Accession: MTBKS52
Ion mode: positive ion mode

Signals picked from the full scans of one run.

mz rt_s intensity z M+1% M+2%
720.645 1026 4.6e1 - - -
563.485 1026 4.6e1 - - -
915.383 1026 4.5e1 - - -
575.487 1026 4.4e1 - - -
586.488 1026 4.2e1 - - -
844.556 1026 1.6e1 - - -
687.401 1026 6.1e1 - - -
643.539 1026 4.3e1 - - -
583.547 1026 4.1e1 - - -
693.637 1026 3.5e1 - - -
498.462 1026 3.2e1 - - -
362.903 1026 2.6e1 - - -
528.505 1026 2.5e1 - - -
527.491 1026 2.3e1 - - -
681.437 1026 2.1e1 - - -
632.560 1027 8.0e1 - - -
675.602 1027 5.9e1 - - -
577.493 1027 5.2e1 - - -
689.615 1027 3.8e1 - - -
512.476 1027 3.7e1 - - -
743.423 1027 3.7e1 - - -
585.465 1027 3.6e1 - - -
764.700 1027 1.9e1 - - -
1096.457 1027 1.4e1 - - -
742.435 1027 7.3e1 - - -
616.536 1027 6.1e1 - - -
574.483 1027 5.9e1 - - -
273.157 1027 5.0e1 - - -
668.557 1027 4.8e1 - - -
684.147 1027 4.1e1 - - -
680.424 1027 3.8e1 - - -
654.542 1027 3.7e1 - - -
496.447 1027 3.2e1 - - -
707.659 1027 2.4e1 - - -
738.643 1027 2.1e1 - - -
652.623 1028 7.5e1 - - -
702.623 1028 5.6e1 - - -
589.501 1028 4.6e1 - - -
734.650 1028 4.2e1 - - -
601.500 1028 4.1e1 - - -
